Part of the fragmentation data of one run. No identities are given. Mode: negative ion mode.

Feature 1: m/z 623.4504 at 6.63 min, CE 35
79.2461 | 79; 96.3452 | 76; 97.8232 | 77; 173.4074 | 1000; 229.3150 | 78; 458.7197 | 89; 506.1140 | 83.

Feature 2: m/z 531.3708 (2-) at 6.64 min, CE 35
108.4410 | 100; 109.5800 | 93; 139.8612 | 152; 140.6986 | 124; 147.2897 | 229; 147.2985 | 269; 147.3076 | 577; 147.3181 | 529; 147.3266 | 252; 147.3360 | 180; 148.3124 | 140; 151.8501 | 130; 163.5296 | 139; 173.4038 | 1000; 174.9551 | 211; 186.0127 | 121; 193.6460 | 133; 250.1824 | 193; 284.3411 | 169; 340.0385 | 190; 405.6499 | 174; 420.7083 | 181.

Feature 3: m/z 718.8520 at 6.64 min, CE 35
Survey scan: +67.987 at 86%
174.9564 | 1000; 213.1865 | 381; 242.9429 | 688; 291.9220 | 354; 310.9309 | 402; 378.9185 | 519; 383.2426 | 347; 439.3704 | 327; 642.9077 | 401; 672.3611 | 475.

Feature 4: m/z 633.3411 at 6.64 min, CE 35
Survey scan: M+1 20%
114.8700 | 844; 117.0072 | 881; 156.8443 | 1000; 282.9492 | 864; 407.7232 | 873; 423.2433 | 964.

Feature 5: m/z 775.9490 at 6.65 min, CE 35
126.0227 | 102; 149.1168 | 100; 157.0346 | 116; 168.8971 | 120; 175.0683 | 124; 298.0458 | 142; 302.8461 | 119; 326.0148 | 145; 351.1602 | 141; 392.3727 | 124; 396.8408 | 137; 714.5623 | 153; 715.5638 | 1000; 775.9504 | 477.

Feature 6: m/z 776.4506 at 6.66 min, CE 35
104.1443 | 207; 135.1340 | 225; 170.8648 | 245; 263.9948 | 303; 276.7599 | 328; 290.0867 | 650; 317.8580 | 280; 376.3785 | 303; 412.0669 | 317; 535.0681 | 294; 608.2670 | 336; 716.5746 | 309; 776.4508 | 1000.

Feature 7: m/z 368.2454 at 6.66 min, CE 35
79.9020 | 201; 87.0858 | 192; 110.8674 | 196; 194.9465 | 221; 199.0451 | 238; 224.0756 | 595; 263.2123 | 246; 266.0124 | 201; 296.0968 | 608; 324.0919 | 1000; 358.2740 | 209; 362.0747 | 222.

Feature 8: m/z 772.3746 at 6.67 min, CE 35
92.8658 | 51; 96.1318 | 52; 100.9330 | 153; 103.0018 | 55; 104.0079 | 69; 107.8851 | 69; 115.9200 | 163; 134.9361 | 97; 142.8212 | 83; 158.1168 | 97; 158.9746 | 337; 324.3168 | 98; 462.2841 | 474; 594.3813 | 1000; 726.4785 | 657; 770.0084 | 116.

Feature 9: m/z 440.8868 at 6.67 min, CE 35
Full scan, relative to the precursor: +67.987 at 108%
68.8956 | 109; 68.9870 | 122; 146.9607 | 332; 174.9551 | 1000; 304.9125 | 763.

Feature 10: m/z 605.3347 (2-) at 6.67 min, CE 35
115.3406 | 95; 115.9200 | 444; 119.8907 | 113; 146.8408 | 100; 147.2679 | 122; 147.2857 | 188; 147.2951 | 210; 147.3042 | 289; 147.3144 | 521; 147.3234 | 263; 147.3320 | 169; 147.3602 | 118; 155.9952 | 119; 158.9746 | 1000; 173.4069 | 973; 175.5643 | 120; 281.1336 | 140; 283.8680 | 142; 403.6123 | 134; 407.6264 | 133; 492.9815 | 129.

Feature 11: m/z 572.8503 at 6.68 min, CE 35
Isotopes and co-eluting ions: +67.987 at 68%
83.1039 | 263; 95.0794 | 291; 118.0146 | 292; 138.9618 | 276; 141.9718 | 239; 145.0171 | 257; 145.1280 | 246; 164.9265 | 1000; 174.9555 | 720; 178.8406 | 336; 232.9139 | 350; 256.2508 | 302; 296.7506 | 278; 368.8893 | 395; 386.0175 | 277; 521.4845 | 289; 526.3348 | 424; 567.7315 | 307.

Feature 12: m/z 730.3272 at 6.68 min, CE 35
100.9337 | 216; 102.9546 | 77; 115.9207 | 107; 158.9758 | 121; 193.8619 | 74; 238.1889 | 68; 249.8916 | 74; 375.2379 | 144; 462.2883 | 885; 480.2982 | 94; 552.3389 | 823; 594.3859 | 618; 684.4359 | 1000.

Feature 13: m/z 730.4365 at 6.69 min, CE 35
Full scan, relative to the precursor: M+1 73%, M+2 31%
101.8624 | 129; 102.0529 | 161; 113.9556 | 149; 115.8496 | 142; 153.8607 | 209; 274.0663 | 200; 279.9458 | 269; 286.8373 | 211; 444.5139 | 217; 444.7036 | 228; 462.2833 | 419; 463.2858 | 317; 464.2878 | 450; 553.3343 | 253; 554.3368 | 581; 596.3810 | 594; 648.4973 | 248; 686.4340 | 1000.

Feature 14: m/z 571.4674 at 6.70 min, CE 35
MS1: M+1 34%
125.1645 | 720; 176.1139 | 744; 190.8031 | 790; 525.3281 | 1000; 565.5060 | 789.

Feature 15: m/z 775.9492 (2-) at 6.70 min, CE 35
134.6963 | 49; 153.6767 | 67; 155.1955 | 77; 166.3676 | 64; 173.4050 | 1000; 182.8398 | 65; 197.4307 | 66; 259.5726 | 73; 270.0450 | 72; 323.0753 | 73; 377.5187 | 85; 523.5403 | 71; 563.5772 | 76; 597.3818 | 151; 664.8181 | 93; 715.5643 | 436; 775.9489 | 472; 1084.1531 | 88.

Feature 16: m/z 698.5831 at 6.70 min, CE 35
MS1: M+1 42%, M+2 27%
145.8577 | 913; 165.1474 | 875; 353.9896 | 1000; 698.5899 | 906.

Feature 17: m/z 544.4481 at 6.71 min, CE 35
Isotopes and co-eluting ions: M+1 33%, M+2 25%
75.0591 | 77; 77.9391 | 70; 78.0016 | 63; 126.0543 | 68; 184.0429 | 78; 375.2368 | 80; 391.2341 | 85; 462.2850 | 124; 480.2959 | 819; 498.3064 | 1000; 544.4484 | 122.

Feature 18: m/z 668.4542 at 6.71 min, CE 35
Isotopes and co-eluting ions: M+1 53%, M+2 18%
100.9330 | 1000; 110.0257 | 55; 115.9200 | 453; 147.8477 | 60; 158.9746 | 997; 215.7860 | 54; 269.1530 | 76.

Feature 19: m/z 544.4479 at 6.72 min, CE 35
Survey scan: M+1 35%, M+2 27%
148.9953 | 632; 163.8697 | 762; 255.1022 | 630; 267.1763 | 687; 356.8497 | 758; 421.3391 | 630; 482.2962 | 750; 500.3069 | 1000.

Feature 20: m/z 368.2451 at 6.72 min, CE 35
82.9499 | 204; 99.0398 | 199; 108.8689 | 252; 126.1556 | 221; 183.0496 | 242; 199.0444 | 464; 224.0758 | 680; 258.0768 | 225; 286.2054 | 236; 296.0967 | 548; 324.0920 | 1000.

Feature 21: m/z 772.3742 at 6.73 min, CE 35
100.9332 | 155; 115.9200 | 222; 158.9746 | 294; 167.9312 | 79; 359.2726 | 72; 462.2842 | 685; 594.3813 | 1000; 633.5541 | 78; 708.3177 | 82; 726.4779 | 542; 738.5549 | 98.

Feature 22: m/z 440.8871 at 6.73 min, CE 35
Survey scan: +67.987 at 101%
73.8739 | 115; 120.8783 | 142; 128.0718 | 124; 146.9605 | 432; 174.9552 | 909; 187.2329 | 104; 249.7621 | 105; 304.9127 | 1000.

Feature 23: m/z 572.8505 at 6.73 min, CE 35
144.1307 | 299; 161.8556 | 343; 164.9266 | 972; 174.9551 | 1000; 262.3313 | 343; 317.9918 | 292; 323.0355 | 285; 476.5714 | 321; 526.3352 | 532; 526.4820 | 485.

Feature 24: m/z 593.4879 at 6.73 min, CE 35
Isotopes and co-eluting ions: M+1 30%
76.9642 | 448; 84.0086 | 1000; 95.0754 | 411; 98.1187 | 476; 262.0411 | 440; 508.4748 | 719; 532.9417 | 476; 586.8985 | 472.

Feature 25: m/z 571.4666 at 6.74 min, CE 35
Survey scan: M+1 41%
89.9607 | 646; 164.9261 | 1000; 232.9136 | 1000; 245.0445 | 726; 284.2703 | 795; 341.3414 | 716; 481.2991 | 780; 527.4846 | 906.

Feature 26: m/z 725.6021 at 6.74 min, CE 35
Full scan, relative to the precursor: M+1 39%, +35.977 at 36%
116.1052 | 629; 232.8194 | 1000; 310.6949 | 729; 339.1666 | 837.

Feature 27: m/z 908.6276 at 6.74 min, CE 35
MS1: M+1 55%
96.9593 | 77; 119.0057 | 119; 126.9235 | 101; 156.1531 | 113; 157.1582 | 136; 259.1852 | 160; 268.9436 | 144; 313.8199 | 159; 340.9637 | 176; 529.6064 | 151; 710.3434 | 161; 862.6216 | 1000.

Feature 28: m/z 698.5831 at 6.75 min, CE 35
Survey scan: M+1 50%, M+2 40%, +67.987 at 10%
89.9317 | 859; 178.0202 | 955; 186.0175 | 914; 303.8062 | 961; 387.2609 | 970; 421.1891 | 903; 522.1299 | 883; 522.3420 | 1000; 604.8729 | 921.

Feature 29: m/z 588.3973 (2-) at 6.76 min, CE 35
116.4404 | 73; 118.4921 | 88; 136.4162 | 74; 142.1553 | 73; 145.0551 | 73; 173.4077 | 1000; 176.9981 | 86; 177.0276 | 81; 210.5264 | 89; 242.8428 | 96; 248.8981 | 109; 297.1379 | 94; 307.4844 | 93; 319.6485 | 110; 358.4243 | 104; 361.2657 | 104; 450.5925 | 103; 456.4172 | 109; 502.4551 | 115; 610.5445 | 113; 657.3374 | 116; 807.2776 | 110.

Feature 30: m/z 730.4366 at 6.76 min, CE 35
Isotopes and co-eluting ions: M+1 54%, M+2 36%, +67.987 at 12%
107.0243 | 119; 150.1610 | 152; 151.1593 | 140; 234.0471 | 171; 344.9043 | 162; 462.2852 | 343; 463.2858 | 389; 464.2891 | 225; 552.3343 | 261; 554.3331 | 739; 595.3867 | 250; 596.3771 | 234; 686.4328 | 1000.

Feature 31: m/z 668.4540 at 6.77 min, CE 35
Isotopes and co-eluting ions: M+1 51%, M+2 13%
100.9331 | 974; 115.9201 | 485; 158.9749 | 1000.

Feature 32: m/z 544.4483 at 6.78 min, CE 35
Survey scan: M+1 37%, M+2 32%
90.0976 | 65; 114.9156 | 66; 155.1937 | 68; 184.0424 | 96; 213.9801 | 61; 215.7928 | 60; 305.3122 | 85; 306.1033 | 60; 340.1854 | 66; 391.2316 | 74; 461.4856 | 74; 462.2844 | 110; 480.2951 | 699; 497.5672 | 77; 498.3061 | 1000; 544.4485 | 566.

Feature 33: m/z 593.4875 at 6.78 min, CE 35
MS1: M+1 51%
84.0086 | 1000; 191.1889 | 251; 215.2712 | 244; 217.1043 | 261; 420.2412 | 260; 472.3398 | 258; 496.4671 | 264; 508.4728 | 512.

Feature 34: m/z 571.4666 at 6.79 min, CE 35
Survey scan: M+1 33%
73.0340 | 475; 87.0862 | 461; 130.0106 | 477; 183.8373 | 458; 313.0835 | 549; 393.2313 | 1000; 399.1151 | 542; 525.3319 | 589.

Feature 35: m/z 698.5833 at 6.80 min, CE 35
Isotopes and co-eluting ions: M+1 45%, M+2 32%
92.0698 | 941; 181.9666 | 836; 241.1518 | 846; 320.3102 | 992; 380.8224 | 955; 399.9166 | 834; 415.4941 | 934; 481.3021 | 1000.

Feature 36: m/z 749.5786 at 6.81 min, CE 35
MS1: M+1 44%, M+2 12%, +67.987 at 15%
168.0418 | 169; 689.5557 | 46; 690.5606 | 126; 691.5632 | 1000; 705.4988 | 54.

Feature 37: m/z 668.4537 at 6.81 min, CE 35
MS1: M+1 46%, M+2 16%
99.9255 | 40; 100.9330 | 896; 115.9200 | 449; 158.9746 | 1000.

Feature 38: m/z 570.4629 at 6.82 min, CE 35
80.9337 | 324; 202.1855 | 257; 227.0704 | 247; 240.1333 | 243; 318.9966 | 263; 354.8706 | 268; 391.2331 | 458; 392.2344 | 890; 480.2959 | 297; 524.3321 | 1000; 552.4803 | 256.

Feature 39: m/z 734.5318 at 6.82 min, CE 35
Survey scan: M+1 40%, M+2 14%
89.0982 | 89; 108.9881 | 127; 146.0285 | 154; 165.8297 | 165; 184.7947 | 168; 360.8328 | 258; 613.7797 | 229; 631.3516 | 208; 666.4405 | 213; 669.0814 | 203; 734.5320 | 1000.

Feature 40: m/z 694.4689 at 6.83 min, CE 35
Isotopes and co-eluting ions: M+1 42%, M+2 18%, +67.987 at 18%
87.0857 | 57; 100.9329 | 957; 115.9199 | 523; 125.0752 | 56; 158.9744 | 1000; 203.9835 | 52; 465.3248 | 55; 604.9451 | 59; 630.5200 | 80.

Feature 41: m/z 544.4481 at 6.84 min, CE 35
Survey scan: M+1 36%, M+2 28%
73.9186 | 51; 74.8743 | 48; 76.9566 | 55; 136.9539 | 61; 184.0429 | 71; 233.0761 | 57; 254.8354 | 51; 268.7813 | 57; 375.2393 | 119; 439.2181 | 66; 457.3286 | 58; 480.2953 | 572; 498.3062 | 1000; 501.5841 | 59; 508.2657 | 62; 531.4376 | 63; 544.4431 | 115.

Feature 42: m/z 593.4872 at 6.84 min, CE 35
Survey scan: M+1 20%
159.9115 | 194; 195.1376 | 207; 223.1328 | 571; 247.1319 | 421; 272.7202 | 195; 275.7882 | 209; 298.1683 | 212; 323.1486 | 1000; 384.3404 | 186; 454.0492 | 185; 505.2714 | 200; 522.3342 | 198; 532.0792 | 223; 573.1071 | 226.

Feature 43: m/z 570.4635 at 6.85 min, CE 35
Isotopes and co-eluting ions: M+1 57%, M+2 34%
85.0216 | 378; 143.8606 | 346; 170.9933 | 366; 200.0591 | 363; 241.8752 | 371; 480.2939 | 572; 526.3355 | 1000.

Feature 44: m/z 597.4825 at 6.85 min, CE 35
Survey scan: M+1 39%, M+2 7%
99.9325 | 384; 102.0309 | 365; 147.1797 | 304; 193.8286 | 338; 305.0597 | 342; 318.3951 | 361; 506.5639 | 426; 538.7410 | 364; 552.4962 | 1000.

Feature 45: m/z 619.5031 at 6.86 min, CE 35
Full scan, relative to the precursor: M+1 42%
79.0675 | 268; 84.0085 | 1000; 94.8605 | 289; 135.9843 | 263; 278.9141 | 408; 320.3239 | 298; 333.8097 | 257; 392.1842 | 285; 393.2648 | 269; 424.0806 | 310; 455.2419 | 286; 534.4860 | 556.

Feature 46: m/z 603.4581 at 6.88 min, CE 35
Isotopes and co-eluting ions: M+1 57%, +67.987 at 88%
138.8202 | 122; 145.0726 | 115; 224.8852 | 131; 253.2159 | 853; 262.2251 | 151; 281.2474 | 362; 346.9479 | 152; 479.6685 | 173; 535.4700 | 309; 603.4596 | 1000.

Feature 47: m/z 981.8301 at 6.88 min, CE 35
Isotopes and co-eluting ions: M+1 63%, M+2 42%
107.8658 | 99; 121.0151 | 116; 171.0312 | 107; 171.1471 | 93; 244.0285 | 142; 253.2158 | 426; 281.2457 | 328; 366.7851 | 133; 376.1634 | 135; 469.3724 | 159; 535.4709 | 1000; 635.8275 | 170; 742.0974 | 144; 802.5273 | 142.

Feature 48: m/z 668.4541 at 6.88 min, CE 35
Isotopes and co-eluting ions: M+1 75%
81.9960 | 435; 115.9202 | 617; 126.1363 | 485; 135.9259 | 412; 158.9746 | 1000; 161.0251 | 435; 274.1297 | 475; 521.5676 | 510.

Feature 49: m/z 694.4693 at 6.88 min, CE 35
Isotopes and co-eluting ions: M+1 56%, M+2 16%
100.9330 | 705; 115.9200 | 579; 158.9747 | 1000.

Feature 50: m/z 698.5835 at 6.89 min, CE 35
158.0735 | 782; 170.0108 | 636; 206.8184 | 718; 278.8318 | 700; 296.0075 | 920; 470.9742 | 690; 662.8453 | 698; 698.5839 | 1000.

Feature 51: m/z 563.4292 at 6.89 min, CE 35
78.9069 | 202; 100.9331 | 261; 127.1104 | 202; 139.0758 | 423; 147.0399 | 174; 167.0701 | 358; 468.8621 | 229; 563.4296 | 1000.

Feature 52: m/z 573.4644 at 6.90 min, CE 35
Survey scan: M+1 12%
81.9765 | 654; 164.9265 | 1000; 270.2726 | 689; 276.7094 | 706; 278.7755 | 773; 556.8975 | 788; 570.9983 | 750.

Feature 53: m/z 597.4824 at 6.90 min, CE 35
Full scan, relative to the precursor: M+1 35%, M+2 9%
111.8554 | 480; 112.9845 | 427; 131.9388 | 379; 297.1104 | 488; 444.6754 | 454; 552.4972 | 1000.

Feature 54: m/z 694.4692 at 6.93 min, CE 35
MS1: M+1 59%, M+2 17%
100.9328 | 824; 115.9199 | 683; 158.9744 | 1000; 171.8164 | 46; 178.1019 | 44; 383.9596 | 44; 389.9733 | 51; 511.1931 | 50.

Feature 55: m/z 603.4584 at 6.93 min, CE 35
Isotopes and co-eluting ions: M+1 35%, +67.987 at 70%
81.0783 | 497; 100.9987 | 566; 137.8710 | 617; 137.9053 | 569; 166.0112 | 517; 197.9229 | 536; 253.2162 | 1000; 283.3521 | 617; 603.4569 | 948.

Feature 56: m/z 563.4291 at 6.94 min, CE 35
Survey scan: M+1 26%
89.8607 | 191; 100.9331 | 228; 139.0759 | 428; 149.1157 | 203; 153.8394 | 240; 158.9748 | 332; 167.0703 | 261; 191.0684 | 196; 271.9509 | 197; 563.4295 | 1000.

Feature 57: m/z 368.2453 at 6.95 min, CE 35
199.0444 | 452; 201.2493 | 249; 224.0762 | 343; 296.0970 | 667; 304.8554 | 290; 324.0919 | 1000.

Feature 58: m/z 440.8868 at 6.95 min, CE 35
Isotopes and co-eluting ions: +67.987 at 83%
146.9603 | 338; 173.8156 | 117; 173.9744 | 115; 174.9553 | 848; 200.2462 | 139; 304.9125 | 1000; 423.0535 | 135.

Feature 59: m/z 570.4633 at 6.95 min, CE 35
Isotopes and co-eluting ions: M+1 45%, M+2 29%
83.0269 | 249; 213.1361 | 281; 239.2069 | 221; 301.3347 | 238; 304.9110 | 304; 362.4283 | 279; 376.2196 | 230; 391.2330 | 549; 392.2348 | 1000; 524.3299 | 663; 570.4669 | 483.

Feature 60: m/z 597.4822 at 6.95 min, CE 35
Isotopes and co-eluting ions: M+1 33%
117.1448 | 377; 125.9061 | 337; 135.9678 | 390; 174.9550 | 482; 275.3356 | 358; 310.2740 | 1000; 361.9055 | 378; 516.5809 | 458; 552.4978 | 561; 566.0626 | 484.

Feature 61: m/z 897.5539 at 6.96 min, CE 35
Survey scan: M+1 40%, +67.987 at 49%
111.9676 | 648; 112.9848 | 608; 114.0594 | 656; 114.1178 | 532; 158.9740 | 729; 165.1906 | 635; 186.8743 | 1000; 230.0357 | 749; 270.1481 | 697; 360.6548 | 742; 368.1091 | 923; 411.7592 | 868; 488.4911 | 960; 623.6202 | 972; 627.6267 | 822; 628.4285 | 867; 679.6047 | 913; 723.0135 | 820.

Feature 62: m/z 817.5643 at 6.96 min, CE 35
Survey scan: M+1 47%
88.8854 | 390; 103.8867 | 480; 119.8625 | 649; 136.8900 | 737; 139.8987 | 690; 283.9144 | 839; 695.7049 | 1000; 711.4021 | 984; 756.2482 | 912; 811.8019 | 883.

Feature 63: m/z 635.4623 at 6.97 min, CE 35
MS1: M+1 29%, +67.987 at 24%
77.4646 | 84; 116.6277 | 79; 144.4664 | 106; 173.4084 | 1000; 214.5063 | 88; 243.5849 | 92; 310.7332 | 83; 461.1583 | 98.

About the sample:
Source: Homo sapiens
Instrument: Obitrap ID-X Tribrid
Time: 790 days post-mortem
Clinical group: deceased body donor
Material: tibial bone
Method: HILIC, negative ESI, metabolomics
Decomposition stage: Skeletonised
Study: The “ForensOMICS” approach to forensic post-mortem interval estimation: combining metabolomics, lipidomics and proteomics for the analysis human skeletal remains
